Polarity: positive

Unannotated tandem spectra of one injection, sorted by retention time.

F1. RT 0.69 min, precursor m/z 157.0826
157.0833 | 999 / 154.9996 | 68 / 143.0398 | 111 / 137.0211 | 65 / 134.0985 | 129 / 134.0260 | 74 / 126.9573 | 49 / 125.0018 | 123 / 106.9910 | 344

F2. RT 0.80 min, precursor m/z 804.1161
754.7004 | 66 / 728.8516 | 64 / 665.4427 | 71 / 644.0128 | 168 / 611.0676 | 51 / 516.9000 | 55 / 185.1191 | 57 / 184.1004 | 77 / 183.0995 | 999 / 181.0823 | 197

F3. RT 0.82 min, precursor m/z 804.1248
661.9356 | 45 / 645.0045 | 68 / 644.0131 | 147 / 557.0458 | 45 / 480.4497 | 43 / 214.9992 | 53 / 197.0457 | 41 / 184.1035 | 96 / 183.0978 | 999 / 181.0829 | 250

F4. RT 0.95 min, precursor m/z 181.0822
171.0913 | 382 / 165.0047 | 353 / 159.9693 | 999 / 152.0715 | 367 / 141.9537 | 632 / 135.0456 | 367 / 131.0346 | 382 / 118.0386 | 485 / 113.9681 | 500 / 84.9616 | 587

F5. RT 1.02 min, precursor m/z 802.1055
784.0629 | 69 / 644.0177 | 126 / 639.4465 | 69 / 539.3553 | 72 / 475.0589 | 67 / 342.9298 | 92 / 184.1002 | 99 / 183.0973 | 344 / 182.0858 | 178 / 181.0848 | 999

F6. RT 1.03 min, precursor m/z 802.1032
747.3888 | 87 / 644.0145 | 419 / 504.4749 | 87 / 365.9709 | 90 / 267.9244 | 90 / 195.0143 | 97 / 185.0495 | 148 / 184.1058 | 116 / 183.0986 | 854 / 181.0840 | 999

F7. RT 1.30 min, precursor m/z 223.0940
223.0958 | 999 / 213.0693 | 73 / 205.0806 | 50 / 200.0905 | 123 / 199.0004 | 67 / 198.9583 | 64 / 194.0811 | 47 / 159.9434 | 50 / 118.9209 | 94

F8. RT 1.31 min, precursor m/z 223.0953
223.0942 | 999 / 219.0105 | 78 / 201.9709 | 64 / 198.9554 | 88 / 183.9818 | 61 / 180.9410 | 61 / 167.1985 | 139 / 164.9171 | 54 / 163.0653 | 81 / 154.9363 | 71

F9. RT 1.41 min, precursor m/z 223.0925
223.0935 | 999 / 214.0067 | 69 / 184.9710 | 58 / 176.8728 | 47 / 172.9518 | 55 / 167.0203 | 61 / 163.0367 | 55 / 148.0194 | 87 / 140.9623 | 50 / 113.9622 | 71

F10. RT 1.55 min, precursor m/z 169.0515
169.0491 | 999 / 157.9817 | 60 / 151.0772 | 104 / 147.0023 | 68 / 141.1388 | 104 / 141.0531 | 107 / 126.0303 | 120 / 117.0395 | 60 / 110.0720 | 81 / 109.0621 | 68

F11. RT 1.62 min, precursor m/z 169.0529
169.0493 | 999 / 154.9793 | 88 / 149.9635 | 81 / 145.0613 | 81 / 141.0529 | 354 / 126.0324 | 254 / 125.0586 | 63 / 110.1002 | 91 / 109.0257 | 222 / 84.0422 | 75

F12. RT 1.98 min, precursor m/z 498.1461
432.1240 | 475 / 419.1236 | 350 / 317.0805 | 475 / 289.9892 | 362 / 281.1062 | 999 / 198.0808 | 350 / 185.0807 | 949 / 182.0613 | 487 / 167.0695 | 337 / 110.9369 | 350

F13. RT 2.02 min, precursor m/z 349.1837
349.1798 | 999 / 336.0241 | 70 / 225.0216 | 68 / 216.0305 | 98 / 211.0755 | 158 / 204.0560 | 68 / 186.0894 | 100 / 185.0814 | 646 / 156.0633 | 78 / 153.0565 | 178

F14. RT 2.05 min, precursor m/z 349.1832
349.1848 | 999 / 297.9558 | 57 / 216.0691 | 51 / 212.0782 | 49 / 210.9210 | 45 / 202.0793 | 53 / 191.0690 | 49 / 185.0809 | 197 / 128.9140 | 47 / 112.0444 | 51

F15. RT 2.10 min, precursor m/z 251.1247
251.1254 | 999 / 249.1729 | 92 / 243.0895 | 51 / 235.0885 | 72 / 223.9889 | 53 / 199.0298 | 58 / 195.0146 | 74 / 193.0084 | 65 / 189.0062 | 51 / 101.0215 | 69

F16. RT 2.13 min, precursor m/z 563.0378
474.6725 | 58 / 363.0085 | 74 / 334.0429 | 58 / 311.0242 | 127 / 307.1237 | 65 / 302.1438 | 60 / 295.0782 | 67 / 294.0190 | 139 / 293.0138 | 999 / 156.0124 | 62

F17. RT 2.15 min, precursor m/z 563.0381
442.3331 | 53 / 362.9502 | 49 / 311.0240 | 76 / 295.1057 | 54 / 295.0182 | 77 / 294.0152 | 178 / 293.0116 | 999 / 291.1767 | 52 / 271.0342 | 162 / 108.0470 | 46

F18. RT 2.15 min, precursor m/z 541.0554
465.8574 | 55 / 283.1494 | 126 / 273.0229 | 57 / 272.0520 | 64 / 272.0272 | 136 / 271.1142 | 55 / 271.0304 | 999 / 267.1211 | 82 / 156.0090 | 268 / 108.0442 | 53

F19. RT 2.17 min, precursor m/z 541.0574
438.0250 | 57 / 436.9495 | 64 / 433.1025 | 62 / 426.9799 | 61 / 412.9593 | 67 / 281.1075 | 55 / 272.0346 | 288 / 271.0323 | 999 / 158.0126 | 59 / 156.0114 | 373

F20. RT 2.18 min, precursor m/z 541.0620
445.0142 | 47 / 283.1492 | 66 / 272.0292 | 194 / 271.0316 | 999 / 269.1355 | 76 / 157.0136 | 48 / 156.0114 | 407

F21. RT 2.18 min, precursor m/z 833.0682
830.0343 | 75 / 747.7178 | 78 / 564.0381 | 82 / 563.0494 | 106 / 488.5511 | 78 / 295.1441 | 66 / 295.0105 | 125 / 294.0020 | 88 / 293.0129 | 999 / 209.0827 | 69

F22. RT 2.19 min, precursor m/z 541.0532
381.0698 | 49 / 363.0055 | 42 / 283.1534 | 49 / 273.0263 | 115 / 272.0335 | 82 / 271.0320 | 999 / 156.0099 | 296

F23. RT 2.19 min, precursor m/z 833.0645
829.0552 | 68 / 563.2201 | 66 / 563.0312 | 132 / 552.1033 | 66 / 334.0472 | 66 / 295.0138 | 128 / 294.0292 | 77 / 293.0536 | 64 / 293.0131 | 999 / 271.0396 | 87

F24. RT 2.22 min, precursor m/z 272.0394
272.0364 | 60 / 158.0072 | 60 / 157.0137 | 56 / 156.0113 | 999 / 108.0434 | 149

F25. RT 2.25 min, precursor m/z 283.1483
267.9820 | 466 / 266.1373 | 777 / 265.1391 | 466 / 247.1335 | 577 / 233.0686 | 466 / 207.0211 | 489 / 196.0771 | 777 / 158.2078 | 999 / 117.0206 | 489 / 99.0454 | 621

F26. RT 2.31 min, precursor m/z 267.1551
267.1573 | 999 / 250.1121 | 109 / 249.1151 | 127 / 249.0938 | 72 / 245.0498 | 81 / 221.1222 | 78 / 212.0791 | 94 / 179.0728 | 87 / 114.0581 | 85 / 111.0439 | 78

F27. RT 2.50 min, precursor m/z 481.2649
481.2602 | 999 / 439.9661 | 63 / 377.0000 | 70 / 284.0927 | 72 / 267.1609 | 96 / 223.9429 | 63 / 208.0678 | 63 / 203.0527 | 68 / 203.0205 | 94 / 137.0585 | 79

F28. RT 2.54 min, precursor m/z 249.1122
249.1138 | 999 / 227.1031 | 105 / 189.0364 | 97 / 186.0639 | 85 / 183.0763 | 97 / 174.0238 | 83 / 156.0555 | 108 / 152.0544 | 83 / 115.0537 | 83 / 108.0578 | 88

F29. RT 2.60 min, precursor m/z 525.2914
525.2869 | 999 / 437.9825 | 76 / 351.1010 | 76 / 314.0691 | 102 / 283.1534 | 102 / 261.0107 | 74 / 245.1190 | 72 / 219.1041 | 373 / 207.0556 | 69 / 151.0373 | 78

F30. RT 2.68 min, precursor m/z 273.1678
273.1694 | 999 / 247.0693 | 76 / 234.0729 | 81 / 217.0742 | 97 / 205.0730 | 79 / 175.0873 | 111 / 164.0169 | 73 / 136.0609 | 106 / 133.0252 | 92 / 123.0810 | 79

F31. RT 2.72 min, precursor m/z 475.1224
475.1213 | 999 / 473.1960 | 102 / 460.1815 | 87 / 444.1230 | 85 / 311.1487 | 87 / 291.0534 | 85 / 237.0176 | 92 / 201.0518 | 87 / 187.0642 | 113 / 181.0494 | 90

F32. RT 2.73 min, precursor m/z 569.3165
569.3137 | 999 / 444.9695 | 70 / 427.4031 | 72 / 419.0384 | 68 / 381.0976 | 118 / 377.0473 | 94 / 341.0625 | 89 / 327.1699 | 75 / 323.1454 | 87 / 291.0299 | 75

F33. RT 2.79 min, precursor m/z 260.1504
260.1526 | 999 / 243.9973 | 69 / 230.0435 | 66 / 223.1356 | 64 / 205.0717 | 69 / 189.0570 | 64 / 188.0552 | 149 / 172.0633 | 208 / 161.0370 | 86 / 160.0632 | 164

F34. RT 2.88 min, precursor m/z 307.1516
307.1523 | 999 / 305.1338 | 205 / 291.1901 | 107 / 237.0691 | 79 / 230.7805 | 76 / 213.0174 | 98 / 186.0320 | 93 / 184.0725 | 101 / 157.0522 | 101 / 131.0766 | 76

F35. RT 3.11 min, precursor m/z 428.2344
428.2325 | 999 / 426.2582 | 110 / 417.2538 | 113 / 349.1065 | 91 / 321.1799 | 95 / 313.2203 | 117 / 243.0381 | 82 / 171.0284 | 82 / 166.0939 | 95 / 161.0966 | 82

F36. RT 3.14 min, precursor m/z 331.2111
331.2089 | 999 / 329.1934 | 102 / 310.0462 | 117 / 301.0240 | 84 / 291.0743 | 114 / 244.0141 | 81 / 237.1469 | 111 / 163.1192 | 93 / 163.0744 | 90 / 121.0303 | 102

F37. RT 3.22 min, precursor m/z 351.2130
351.2138 | 999 / 349.1952 | 129 / 349.1545 | 118 / 348.7468 | 55 / 333.1956 | 72 / 328.6602 | 57 / 326.0547 | 69 / 315.0938 | 78 / 237.1109 | 57 / 235.0910 | 74

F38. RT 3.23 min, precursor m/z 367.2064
367.2112 | 999 / 365.2297 | 161 / 365.1845 | 113 / 349.1931 | 127 / 275.1317 | 110 / 266.1447 | 154 / 251.1247 | 489 / 230.0768 | 113 / 182.0954 | 116 / 133.0853 | 120

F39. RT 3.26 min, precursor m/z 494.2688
494.2741 | 999 / 492.3149 | 106 / 491.2581 | 106 / 491.2270 | 112 / 483.2679 | 104 / 368.4392 | 78 / 344.1088 | 87 / 211.1170 | 112 / 175.1127 | 81 / 133.0283 | 101

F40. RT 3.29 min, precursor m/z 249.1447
249.1440 | 999 / 247.1319 | 82 / 245.0925 | 79 / 218.9785 | 77 / 204.0793 | 54 / 190.0359 | 92 / 187.1195 | 56 / 161.0236 | 64 / 149.1355 | 89 / 143.0412 | 61

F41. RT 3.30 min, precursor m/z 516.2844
516.2773 | 999 / 445.0033 | 110 / 442.1809 | 103 / 372.4322 | 114 / 337.1997 | 114 / 314.1256 | 93 / 291.0132 | 93 / 281.1816 | 165 / 276.1529 | 96 / 252.1547 | 93

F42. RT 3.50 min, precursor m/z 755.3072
655.2634 | 65 / 339.1613 | 104 / 338.1411 | 192 / 337.1390 | 999 / 336.1317 | 93 / 335.1755 | 128 / 335.1305 | 91 / 285.0714 | 67 / 236.0336 | 56 / 151.0389 | 58

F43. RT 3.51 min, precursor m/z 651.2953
649.4540 | 88 / 648.3643 | 417 / 501.1539 | 113 / 475.0926 | 82 / 353.9519 | 78 / 338.1470 | 127 / 337.1419 | 999 / 335.1196 | 78 / 309.1859 | 72 / 133.0640 | 90

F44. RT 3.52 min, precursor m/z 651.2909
648.8727 | 81 / 648.3666 | 161 / 461.1453 | 61 / 407.0683 | 59 / 405.0487 | 49 / 392.1266 | 50 / 338.1378 | 156 / 337.1408 | 999 / 335.1803 | 114 / 120.0542 | 59

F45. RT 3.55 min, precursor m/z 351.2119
351.2125 | 999 / 349.2016 | 196 / 293.0987 | 74 / 261.1001 | 63 / 255.0595 | 67 / 195.0630 | 59 / 192.0240 | 63 / 168.9995 | 55 / 157.0530 | 72 / 85.1003 | 55

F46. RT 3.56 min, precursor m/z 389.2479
389.2531 | 999 / 387.2309 | 209 / 323.0370 | 69 / 294.1023 | 88 / 270.1151 | 66 / 223.1113 | 74 / 221.0545 | 101 / 213.0883 | 71 / 195.0686 | 79 / 177.0533 | 66

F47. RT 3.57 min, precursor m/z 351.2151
351.2128 | 999 / 349.2028 | 122 / 349.1536 | 66 / 319.7311 | 51 / 275.0085 | 50 / 211.0685 | 66 / 209.0448 | 48 / 195.0098 | 46 / 181.0797 | 62 / 125.0995 | 62

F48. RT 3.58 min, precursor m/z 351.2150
351.2137 | 999 / 349.1979 | 217 / 347.9987 | 36 / 333.1934 | 54 / 274.1414 | 43 / 249.1492 | 35 / 239.0603 | 43 / 215.0415 | 52 / 191.0844 | 36 / 148.8948 | 54

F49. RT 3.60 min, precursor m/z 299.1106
299.1124 | 999 / 270.8904 | 80 / 250.9716 | 64 / 247.0849 | 174 / 240.1026 | 90 / 221.0919 | 59 / 197.0118 | 54 / 189.0501 | 61 / 175.0516 | 71 / 111.1181 | 59

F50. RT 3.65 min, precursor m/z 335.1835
335.1798 | 999 / 333.2032 | 111 / 333.0117 | 72 / 301.1292 | 67 / 301.0595 | 79 / 284.0807 | 86 / 243.1304 | 74 / 235.0103 | 72 / 225.9512 | 89 / 218.0607 | 72

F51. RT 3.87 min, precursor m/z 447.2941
447.2959 | 999 / 435.9979 | 65 / 428.1873 | 69 / 347.1079 | 86 / 335.1768 | 75 / 333.1724 | 84 / 306.0688 | 71 / 227.1261 | 62 / 220.1785 | 60 / 123.0357 | 80

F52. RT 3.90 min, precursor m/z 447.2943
447.2911 | 999 / 445.2227 | 65 / 431.2617 | 60 / 349.1964 | 44 / 343.0626 | 46 / 296.9562 | 57 / 227.1210 | 67 / 225.1264 | 52 / 207.9995 | 47 / 163.0817 | 52

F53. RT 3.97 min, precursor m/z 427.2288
427.2325 | 999 / 393.2656 | 98 / 364.0432 | 104 / 321.1220 | 95 / 249.1719 | 89 / 203.0694 | 125 / 197.1252 | 95 / 195.1276 | 107 / 133.0414 | 116 / 111.0813 | 107

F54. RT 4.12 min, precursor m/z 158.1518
158.1544 | 999 / 141.0821 | 72 / 125.0064 | 129 / 124.0323 | 108 / 99.0622 | 105

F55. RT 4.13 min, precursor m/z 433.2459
431.2372 | 134 / 415.2293 | 366 / 398.2235 | 122 / 397.2193 | 190 / 245.1380 | 999 / 227.1284 | 706 / 189.1127 | 217 / 171.1003 | 142 / 125.0935 | 266 / 109.1006 | 115

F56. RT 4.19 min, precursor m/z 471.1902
471.1890 | 999 / 321.0996 | 97 / 301.0974 | 196 / 301.0535 | 100 / 283.0868 | 217 / 246.0014 | 91 / 245.0680 | 250 / 228.0640 | 97 / 227.0607 | 299 / 189.0436 | 154

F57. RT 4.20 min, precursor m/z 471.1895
471.1880 | 999 / 444.9131 | 93 / 405.6608 | 93 / 343.0861 | 95 / 319.1087 | 126 / 301.0913 | 163 / 263.0797 | 270 / 245.0707 | 118 / 227.0580 | 233 / 123.1179 | 87

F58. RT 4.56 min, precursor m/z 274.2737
274.2752 | 999 / 263.0424 | 58 / 259.9858 | 55 / 247.0835 | 47 / 229.2342 | 69 / 199.1532 | 69 / 133.0466 | 47

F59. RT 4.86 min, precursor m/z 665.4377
665.4446 | 999 / 594.1756 | 144 / 579.9562 | 127 / 564.6831 | 134 / 430.1650 | 134 / 315.0082 | 164 / 265.0195 | 114 / 193.0901 | 107 / 187.1376 | 131 / 150.1308 | 107

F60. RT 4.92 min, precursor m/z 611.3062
611.3094 | 999 / 609.3145 | 114 / 476.0034 | 97 / 441.2684 | 97 / 303.1935 | 110 / 301.1362 | 127 / 261.0990 | 94 / 223.9548 | 100 / 211.0994 | 154 / 121.1114 | 110

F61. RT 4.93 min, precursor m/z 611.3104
611.3080 | 999 / 592.4445 | 91 / 587.0053 | 91 / 557.1816 | 86 / 502.0617 | 91 / 423.2051 | 111 / 392.1802 | 117 / 367.8911 | 94 / 265.1277 | 97 / 181.0843 | 83

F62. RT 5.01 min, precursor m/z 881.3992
775.6166 | 61 / 471.2771 | 63 / 469.1990 | 73 / 468.1979 | 334 / 467.8797 | 86 / 467.1972 | 999 / 439.1941 | 95 / 438.2104 | 252 / 437.1950 | 879 / 305.1261 | 63

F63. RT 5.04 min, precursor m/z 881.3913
701.2015 | 84 / 693.6262 | 98 / 498.6004 | 84 / 468.2035 | 185 / 467.1944 | 999 / 447.8431 | 87 / 447.1759 | 104 / 437.1974 | 283 / 346.1550 | 148 / 169.0833 | 81

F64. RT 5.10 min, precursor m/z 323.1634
323.1613 | 999 / 321.1524 | 102 / 281.1238 | 104 / 263.0778 | 89 / 245.0630 | 118 / 177.0895 | 168 / 176.0805 | 122 / 161.0639 | 92 / 151.0735 | 83 / 133.0657 | 215

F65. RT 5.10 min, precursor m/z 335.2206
335.2213 | 999 / 319.2812 | 75 / 291.8681 | 94 / 287.1976 | 81 / 250.0745 | 133 / 241.1012 | 111 / 208.9719 | 85 / 182.1082 | 124 / 124.1222 | 81 / 113.0891 | 127

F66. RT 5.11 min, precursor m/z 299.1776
299.1811 | 999 / 281.0759 | 73 / 280.2271 | 70 / 245.2181 | 64 / 190.9610 | 62 / 159.0162 | 64 / 144.9538 | 64 / 121.1008 | 104 / 93.0768 | 112 / 79.0539 | 78

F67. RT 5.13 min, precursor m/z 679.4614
679.4592 | 999 / 677.3854 | 64 / 677.3578 | 45 / 638.8019 | 68 / 493.2716 | 64 / 344.0705 | 44 / 323.1954 | 45 / 227.1379 | 50 / 195.1005 | 44 / 103.0523 | 46

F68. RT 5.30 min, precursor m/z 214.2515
214.2538 | 999 / 195.1142 | 106 / 190.9869 | 116 / 186.1187 | 87 / 155.0779 | 100 / 151.1113 | 67 / 148.9760 | 74 / 143.9965 | 161 / 126.9903 | 77 / 95.0838 | 90

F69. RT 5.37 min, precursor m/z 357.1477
357.1483 | 999 / 355.2833 | 102 / 353.0093 | 83 / 316.1636 | 85 / 261.0161 | 72 / 229.1870 | 74 / 198.1501 | 72 / 148.1180 | 74 / 145.1122 | 85 / 85.1007 | 74

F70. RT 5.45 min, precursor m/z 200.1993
200.2003 | 999 / 195.0149 | 80 / 193.1288 | 121 / 156.9914 | 101 / 152.0449 | 124 / 146.9568 | 64 / 140.0719 | 70 / 135.9627 | 57

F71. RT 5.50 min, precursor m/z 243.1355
243.1368 | 999 / 230.1209 | 71 / 226.9582 | 90 / 226.2667 | 61 / 221.0403 | 76 / 199.0669 | 66 / 191.0215 | 58 / 190.1216 | 66 / 189.0112 | 66 / 114.0726 | 50

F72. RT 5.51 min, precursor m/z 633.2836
633.2805 | 999 / 631.3816 | 63 / 511.8142 | 53 / 490.3333 | 47 / 409.1465 | 52 / 374.1617 | 48 / 358.0888 | 47 / 321.1364 | 52 / 320.1295 | 52 / 316.9471 | 55

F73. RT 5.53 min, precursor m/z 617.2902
617.2809 | 899 / 558.0145 | 325 / 540.0092 | 999 / 477.9852 | 477 / 413.9771 | 414 / 393.9712 | 270 / 331.9559 | 328 / 290.9270 | 260 / 245.9359 | 385 / 206.9704 | 241

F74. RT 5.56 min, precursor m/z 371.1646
371.1594 | 999 / 369.3025 | 132 / 291.0153 | 91 / 264.1580 | 85 / 221.9743 | 125 / 192.0229 | 95 / 176.1468 | 81 / 125.0949 | 139 / 99.9813 | 88 / 87.0490 | 85

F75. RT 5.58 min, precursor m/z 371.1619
371.1625 | 999 / 369.2745 | 182 / 362.1661 | 98 / 349.0133 | 188 / 348.7350 | 98 / 348.0080 | 95 / 340.0492 | 98 / 243.1342 | 90 / 240.1176 | 95 / 167.9369 | 110

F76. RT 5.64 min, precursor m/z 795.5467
795.5490 | 999 / 792.4544 | 104 / 780.0509 | 95 / 757.5776 | 89 / 731.3288 | 89 / 717.3414 | 95 / 445.6526 | 104 / 367.2634 | 89 / 342.2684 | 86 / 145.0371 | 95

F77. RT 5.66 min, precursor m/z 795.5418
795.5474 | 999 / 792.3558 | 108 / 749.3146 | 91 / 732.3228 | 73 / 722.4685 | 60 / 636.3589 | 58 / 512.2283 | 84 / 509.7078 | 60 / 374.6908 | 66 / 271.1725 | 58

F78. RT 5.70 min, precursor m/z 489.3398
489.3419 | 999 / 460.2046 | 210 / 443.1998 | 126 / 442.1960 | 555 / 438.1894 | 229 / 437.1885 | 507 / 419.1768 | 710 / 401.1688 | 262 / 384.1697 | 91 / 371.1641 | 128

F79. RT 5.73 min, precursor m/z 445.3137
445.3175 | 999 / 437.1848 | 85 / 420.1751 | 72 / 419.1807 | 296 / 401.1696 | 172 / 383.1740 | 99 / 363.3110 | 46 / 277.1196 | 45 / 195.1225 | 39 / 89.0550 | 55

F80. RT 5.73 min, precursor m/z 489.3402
489.3442 | 920 / 487.2311 | 211 / 462.2024 | 125 / 442.1929 | 301 / 437.1864 | 334 / 424.2077 | 127 / 419.1772 | 999 / 403.1701 | 105 / 401.1675 | 516 / 383.1564 | 125

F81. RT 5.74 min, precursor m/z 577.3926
577.3929 | 999 / 575.2830 | 306 / 442.6715 | 75 / 371.1680 | 91 / 342.1239 | 51 / 279.1485 | 70 / 252.0894 | 54 / 137.0619 | 49 / 131.0515 | 63 / 93.0098 | 54

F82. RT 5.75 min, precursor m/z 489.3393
489.3424 | 999 / 487.2350 | 101 / 460.2063 | 106 / 442.1996 | 202 / 437.1937 | 346 / 420.1822 | 136 / 419.1750 | 577 / 401.1662 | 182 / 383.1541 | 109 / 277.0352 | 69

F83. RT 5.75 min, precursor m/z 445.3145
445.3082 | 999 / 438.2078 | 73 / 437.1886 | 251 / 429.1075 | 75 / 420.1963 | 71 / 419.1771 | 355 / 407.3102 | 67 / 402.1713 | 96 / 401.1630 | 161 / 363.3075 | 90

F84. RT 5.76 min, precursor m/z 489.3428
489.3390 | 897 / 442.1955 | 327 / 438.1934 | 246 / 437.1886 | 441 / 424.1750 | 303 / 420.1743 | 231 / 419.1769 | 999 / 401.1682 | 537 / 383.1560 | 204 / 277.0095 | 237

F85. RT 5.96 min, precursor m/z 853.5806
853.5878 | 999 / 790.1184 | 54 / 728.9738 | 42 / 710.3533 | 44 / 694.7982 | 48 / 687.1317 | 47 / 622.3584 | 44 / 523.0680 | 42 / 432.2577 | 62 / 302.0991 | 41

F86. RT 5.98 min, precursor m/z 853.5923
853.5839 | 999 / 741.0788 | 71 / 728.0551 | 65 / 687.0675 | 54 / 518.3058 | 77 / 494.1662 | 73 / 466.3221 | 64 / 421.1687 | 69 / 400.9601 | 56 / 387.2075 | 52

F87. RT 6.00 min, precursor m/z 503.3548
503.3600 | 876 / 456.2079 | 501 / 451.2073 | 498 / 438.1955 | 169 / 433.1978 | 999 / 415.1821 | 472 / 397.1712 | 185 / 295.0128 | 332 / 277.0015 | 283 / 258.9898 | 195

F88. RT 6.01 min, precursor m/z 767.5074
767.5102 | 999 / 765.4883 | 169 / 727.3165 | 54 / 671.6599 | 71 / 608.2673 | 65 / 602.7755 | 60 / 483.3858 | 54 / 421.1893 | 48 / 243.1342 | 58 / 177.1177 | 69

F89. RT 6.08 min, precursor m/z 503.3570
503.3550 | 999 / 457.2084 | 40 / 456.2253 | 44 / 451.2054 | 106 / 438.1882 | 45 / 433.1948 | 122 / 416.1920 | 36 / 415.1907 | 36 / 397.1690 | 38 / 277.0044 | 43

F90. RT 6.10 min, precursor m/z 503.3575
503.3548 | 999 / 474.2162 | 40 / 456.2138 | 76 / 438.1995 | 32 / 433.1950 | 202 / 415.1850 | 66 / 397.1737 | 27 / 277.0021 | 26 / 258.9967 | 31 / 99.0813 | 24

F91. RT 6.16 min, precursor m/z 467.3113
467.3100 | 999 / 465.3382 | 141 / 465.2498 | 172 / 464.2822 | 89 / 445.7575 | 89 / 305.2843 | 89 / 232.0880 | 86 / 203.1060 | 151 / 171.1010 | 86 / 85.1002 | 123

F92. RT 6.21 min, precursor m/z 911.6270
911.6354 | 999 / 816.2225 | 61 / 604.1243 | 57 / 430.7896 | 63 / 427.2183 | 69 / 403.3948 | 59 / 375.1083 | 71 / 189.1147 | 108 / 135.0033 | 65 / 114.9491 | 122

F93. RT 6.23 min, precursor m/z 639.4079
639.4163 | 999 / 597.9765 | 76 / 575.3536 | 118 / 501.0838 | 82 / 465.1622 | 71 / 347.1938 | 76 / 329.1942 | 76 / 257.2477 | 71 / 198.8901 | 71 / 184.0778 | 103

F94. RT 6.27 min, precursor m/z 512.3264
512.3257 | 999 / 510.2457 | 107 / 509.3379 | 132 / 509.2405 | 165 / 493.3500 | 99 / 481.2675 | 88 / 237.9972 | 93 / 224.8726 | 118 / 202.9825 | 88 / 163.1553 | 85

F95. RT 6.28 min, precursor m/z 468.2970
468.2999 | 999 / 466.3095 | 58 / 465.2942 | 76 / 392.1891 | 65 / 391.3448 | 84 / 379.3581 | 60 / 331.1015 | 61 / 298.1880 | 56 / 177.1133 | 95 / 89.0666 | 58

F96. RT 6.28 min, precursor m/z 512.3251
512.3282 | 999 / 510.8190 | 121 / 510.3181 | 214 / 509.3493 | 130 / 461.2037 | 97 / 388.7776 | 106 / 329.1906 | 91 / 177.1096 | 121 / 139.9993 | 81 / 133.0794 | 97

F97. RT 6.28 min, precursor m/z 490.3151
490.3113 | 999 / 487.8104 | 135 / 451.0269 | 85 / 413.3754 | 75 / 276.0373 | 78 / 221.0819 | 101 / 179.0966 | 78 / 177.1105 | 83 / 111.1180 | 75 / 85.0989 | 155

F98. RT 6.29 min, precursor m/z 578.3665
578.3668 | 999 / 576.3928 | 91 / 575.8724 | 85 / 575.3920 | 85 / 567.8903 | 85 / 366.1486 | 85 / 254.1412 | 76 / 232.1303 | 126 / 186.1177 | 78 / 177.1138 | 140

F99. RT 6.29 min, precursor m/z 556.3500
556.3516 | 999 / 554.3749 | 89 / 552.8627 | 41 / 545.3562 | 138 / 523.3267 | 59 / 473.6736 | 41 / 262.1456 | 49 / 188.1075 | 70 / 133.0851 | 46 / 89.0581 | 48

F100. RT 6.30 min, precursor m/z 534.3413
534.3396 | 999 / 532.3334 | 114 / 531.3309 | 121 / 505.2572 | 46 / 491.8441 | 41 / 457.3469 | 45 / 274.0886 | 40 / 212.1228 | 46 / 170.1977 | 41 / 91.0727 | 37

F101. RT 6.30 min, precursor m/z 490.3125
490.3111 | 999 / 488.3173 | 281 / 487.7863 | 88 / 414.3461 | 75 / 413.3201 | 115 / 213.2270 | 69 / 177.1073 | 85 / 166.0916 | 65 / 133.0857 | 171 / 89.0579 | 90

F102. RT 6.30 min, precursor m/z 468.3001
468.2972 | 999 / 466.3109 | 91 / 465.2939 | 119 / 394.1854 | 102 / 272.2009 | 91 / 193.0561 | 88 / 186.1142 | 97 / 177.1096 | 162 / 89.0607 | 162 / 83.0794 | 136

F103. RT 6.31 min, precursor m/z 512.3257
512.3242 | 999 / 510.3085 | 25 / 509.2334 | 41 / 470.0092 | 26 / 316.2210 | 27 / 178.1173 | 28 / 177.1095 | 53 / 133.0806 | 46 / 131.0660 | 24 / 90.0617 | 34

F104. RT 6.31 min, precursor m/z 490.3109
490.3111 | 999 / 488.3203 | 116 / 487.8156 | 79 / 487.3054 | 292 / 466.2369 | 64 / 199.1069 | 52 / 193.1011 | 54 / 177.1094 | 89 / 111.0720 | 52 / 89.0586 | 161

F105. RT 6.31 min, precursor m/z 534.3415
534.3378 | 999 / 531.8685 | 64 / 531.8317 | 50 / 531.3147 | 57 / 379.1888 | 47 / 378.9184 | 44 / 280.2437 | 42 / 144.0807 | 62 / 133.0859 | 60 / 89.0584 | 45

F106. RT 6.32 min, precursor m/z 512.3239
512.3254 | 999 / 509.3750 | 71 / 509.3141 | 120 / 294.9470 | 55 / 257.2471 | 69 / 210.1124 | 61 / 199.1391 | 58 / 177.1152 | 50 / 89.0588 | 125 / 87.0453 | 52

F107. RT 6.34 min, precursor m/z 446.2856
446.2853 | 999 / 444.2729 | 32 / 443.7786 | 59 / 427.3585 | 35 / 369.2917 | 54 / 221.1366 | 43 / 133.0838 | 138 / 124.0831 | 45 / 102.0668 | 31 / 89.0574 | 106

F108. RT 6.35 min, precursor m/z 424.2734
424.2722 | 999 / 422.7635 | 22 / 421.7726 | 43 / 421.2567 | 25 / 285.1255 | 24 / 272.2013 | 24 / 243.1618 | 24 / 177.1075 | 56 / 133.0853 | 112 / 89.0602 | 118

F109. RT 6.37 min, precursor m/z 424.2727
424.2733 | 999 / 421.7639 | 53 / 421.2606 | 44 / 349.1772 | 36 / 257.2461 | 35 / 145.1042 | 33 / 124.0814 | 57 / 89.0604 | 34 / 85.0998 | 33 / 80.0530 | 71

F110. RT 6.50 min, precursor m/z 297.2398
297.2431 | 999 / 295.1449 | 79 / 253.0863 | 101 / 252.0119 | 82 / 135.1179 | 91 / 117.0993 | 88 / 113.0365 | 88 / 109.0980 | 79 / 107.0844 | 82 / 82.0344 | 76

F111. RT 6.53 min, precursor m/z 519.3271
519.3301 | 595 / 517.6616 | 66 / 517.3674 | 999 / 387.0426 | 59 / 355.2119 | 48 / 207.0512 | 48 / 177.1093 | 79 / 173.0401 | 52 / 133.0620 | 66 / 89.0576 | 53

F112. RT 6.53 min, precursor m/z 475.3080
473.3466 | 999 / 348.2258 | 47 / 212.2507 | 42 / 187.1171 | 51 / 160.9934 | 42

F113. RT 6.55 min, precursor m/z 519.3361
519.3361 | 680 / 517.3692 | 999 / 516.3326 | 95 / 364.1407 | 65 / 358.1807 | 72 / 319.1847 | 68 / 291.0836 | 65 / 289.2615 | 82 / 205.9505 | 82 / 98.0710 | 95

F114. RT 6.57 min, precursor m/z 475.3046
475.3054 | 999 / 473.8025 | 89 / 473.3444 | 570 / 473.3019 | 159 / 472.2984 | 103 / 352.1346 | 64 / 177.1024 | 105 / 117.0896 | 85 / 89.0571 | 62 / 85.1018 | 83

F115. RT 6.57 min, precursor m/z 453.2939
453.2919 | 999 / 451.2994 | 128 / 433.3061 | 65 / 416.3207 | 71 / 264.9536 | 74 / 258.0849 | 83 / 246.1104 | 74 / 182.1186 | 65 / 177.1104 | 185 / 124.1202 | 74

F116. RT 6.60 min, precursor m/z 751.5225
751.5169 | 999 / 749.5183 | 35 / 749.4441 | 44 / 740.4230 | 30 / 608.3644 | 37 / 492.3135 | 26 / 439.3709 | 27 / 422.7028 | 36 / 279.1966 | 26 / 277.2085 | 27

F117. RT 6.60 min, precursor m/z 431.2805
431.2814 | 999 / 429.3725 | 142 / 429.3171 | 278 / 422.1100 | 71 / 401.7950 | 78 / 355.2005 | 78 / 293.9721 | 76 / 229.1661 | 86 / 196.8929 | 83 / 101.0590 | 81

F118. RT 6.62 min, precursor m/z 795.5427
795.5455 | 999 / 633.8445 | 60 / 572.2327 | 43 / 452.3134 | 50 / 340.0717 | 38 / 280.9958 | 40 / 233.0794 | 43 / 228.1387 | 40 / 175.1089 | 43 / 140.9860 | 54
